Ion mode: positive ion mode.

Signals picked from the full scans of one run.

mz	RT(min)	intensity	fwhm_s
519.473	17.33	2.1e1	15
541.565	17.33	1.8e1	9
500.515	17.33	1.1e1	4
645.615	17.34	4.1e1	5
588.558	17.34	4.0e1	4
603.559	17.34	3.3e1	5
720.686	17.34	2.6e1	4
465.420	17.34	1.2e1	3
481.467	17.34	9.7e0	4
602.565	17.34	5.3e1	6
562.539	17.34	5.1e1	20
590.567	17.34	4.8e1	3
607.608	17.34	4.3e1	3
621.630	17.34	3.9e1	5
708.695	17.34	3.4e1	5
560.538	17.34	3.3e1	4
503.439	17.34	1.5e1	4
265.970	17.35	3.2e1	3
643.605	17.35	3.1e1	6
703.676	17.35	2.8e1	5
496.495	17.35	2.7e1	5
714.695	17.35	2.6e1	9
441.319	17.35	1.6e1	4
678.685	17.36	5.4e1	4
624.653	17.36	5.4e1	3
602.578	17.36	4.2e1	5
631.596	17.36	3.7e1	3
672.660	17.36	3.3e1	5
492.467	17.36	1.5e1	5
536.517	17.37	4.2e1	9
663.671	17.37	3.8e1	7
537.523	17.37	3.5e1	11
509.478	17.37	1.8e1	7
365.899	17.37	1.3e1	5
617.575	17.38	3.6e1	4
641.580	17.38	2.5e1	5
669.600	17.38	2.2e1	5
532.503	17.38	2.1e1	4
554.574	17.39	5.1e1	20
675.652	17.39	3.8e1	3
601.556	17.39	3.5e1	4
561.514	17.39	2.7e1	10
509.507	17.39	2.1e1	6
570.609	17.39	2.0e1	6
149.941	17.39	1.0e1	7
588.544	17.39	4.3e1	5
630.598	17.39	3.5e1	5
510.507	17.39	3.3e1	5
671.631	17.39	2.8e1	3
689.675	17.39	2.8e1	8
546.499	17.39	2.7e1	6
542.575	17.39	2.2e1	11
662.667	17.40	5.2e1	3
605.588	17.40	4.5e1	8
616.582	17.40	4.4e1	8
524.530	17.40	4.2e1	16
706.710	17.40	3.8e1	9
679.671	17.40	2.7e1	2
535.513	17.40	2.6e1	11
598.527	17.40	2.3e1	7
528.553	17.40	1.7e1	6
229.149	17.40	1.4e1	8
491.440	17.40	1.2e1	5
112.114	17.40	9.1e0	7
576.546	17.41	5.3e1	5
587.545	17.41	2.9e1	3
508.495	17.41	2.3e1	3
498.510	17.41	2.0e1	12
501.400	17.41	1.4e1	4
516.487	17.41	9.9e0	5
761.754	17.41	9.1e0	4
326.355	17.42	3.4e1	3
103.961	17.42	2.8e1	15
701.683	17.42	2.4e1	3
707.698	17.42	2.3e1	3
655.613	17.42	2.1e1	4
760.715	17.42	1.8e1	5
660.636	17.43	5.3e1	6
676.670	17.43	4.8e1	12
628.575	17.43	3.5e1	6
683.634	17.43	2.9e1	4
712.684	17.43	2.3e1	4
633.622	17.44	4.2e1	7
129.994	17.44	2.1e1	8
124.091	17.44	1.1e1	5
595.613	17.45	4.2e1	5
710.704	17.45	2.2e1	5
635.622	17.45	4.8e1	9
563.540	17.45	3.9e1	7
617.586	17.45	3.4e1	6
714.678	17.45	3.0e1	3
413.274	17.45	2.6e1	5
265.971	17.45	2.6e1	5
566.569	17.46	5.3e1	8
690.691	17.46	4.4e1	5
609.624	17.46	4.3e1	7
522.514	17.46	3.7e1	5
217.114	17.46	2.8e1	9
528.562	17.46	1.7e1	4
147.939	17.46	1.3e1	8
610.623	17.47	5.9e1	3
605.576	17.47	5.0e1	7
565.552	17.47	3.9e1	7
668.652	17.47	3.4e1	5
438.412	17.47	1.5e1	6
636.642	17.48	5.9e1	8
648.644	17.48	5.4e1	6
658.633	17.48	4.4e1	6
631.599	17.48	3.7e1	6
526.539	17.48	3.7e1	17
655.603	17.48	2.8e1	7
585.524	17.48	2.2e1	6
552.545	17.49	5.3e1	5
619.605	17.49	4.5e1	12
602.571	17.49	4.3e1	14
684.628	17.49	4.1e1	2
641.594	17.49	2.7e1	3
597.533	17.49	2.0e1	4
506.472	17.49	2.0e1	9
355.293	17.49	1.1e1	2
623.628	17.50	5.1e1	2
603.568	17.50	3.6e1	8
549.519	17.50	3.0e1	4
610.634	17.50	5.9e1	9
540.556	17.50	4.1e1	10
575.532	17.50	3.4e1	4
553.556	17.50	3.3e1	8
673.646	17.50	2.8e1	5
102.100	17.50	1.7e1	3
406.339	17.50	1.6e1	5
507.473	17.50	1.4e1	6
480.456	17.51	1.6e1	5
136.026	17.51	1.5e1	4
621.613	17.52	4.8e1	9
591.576	17.52	4.2e1	14
581.590	17.52	4.0e1	4
567.576	17.52	3.7e1	9
656.625	17.52	3.3e1	8
700.675	17.52	2.5e1	4
413.285	17.52	2.4e1	5
523.506	17.52	2.2e1	4
498.517	17.52	1.9e1	4
604.592	17.53	5.9e1	4
550.534	17.53	5.5e1	7
538.531	17.53	5.0e1	5
676.662	17.53	4.6e1	6
520.504	17.53	2.6e1	4
539.544	17.53	2.4e1	5
743.726	17.53	1.2e1	2
577.556	17.54	3.4e1	9
657.629	17.54	2.8e1	6
521.489	17.54	2.3e1	4
391.293	17.54	2.0e1	8
493.451	17.54	1.7e1	5
576.558	17.55	5.2e1	9
536.527	17.55	4.7e1	6
660.647	17.55	4.6e1	5
595.602	17.55	4.6e1	13
600.553	17.55	3.6e1	7
669.623	17.55	2.8e1	5
702.697	17.55	2.8e1	4
665.680	17.55	2.8e1	3
547.514	17.55	2.8e1	7
723.702	17.55	2.0e1	9
665.565	17.55	1.3e1	6
678.673	17.55	4.8e1	8
574.543	17.55	4.3e1	12
540.566	17.55	3.5e1	5
716.698	17.55	2.9e1	5
575.549	17.55	2.7e1	3
573.512	17.55	2.6e1	6
611.641	17.55	2.2e1	8
182.197	17.56	4.6e1	15
682.639	17.56	3.6e1	3
523.512	17.56	2.1e1	5
756.742	17.56	1.9e1	3
742.724	17.56	1.6e1	4
579.570	17.57	4.0e1	10
528.545	17.57	1.7e1	6
236.987	17.58	1.2e1	8
624.630	17.59	5.4e1	11
702.681	17.59	3.5e1	5
680.719	17.59	2.9e1	4
508.505	17.59	2.5e1	5
714.700	17.59	2.1e1	5
128.146	17.59	2.1e1	4
167.159	17.59	1.6e1	2
273.180	17.60	4.3e1	6
413.277	17.60	2.8e1	8
487.382	17.60	2.1e1	3
557.479	17.60	1.4e1	5
548.523	17.61	3.3e1	5
518.479	17.61	1.6e1	3
644.613	17.61	4.3e1	4
668.618	17.61	2.8e1	5
326.886	17.61	2.5e1	7
197.980	17.61	1.9e1	10
653.561	17.61	1.6e1	4
679.574	17.61	1.4e1	4
469.935	17.62	4.7e1	10
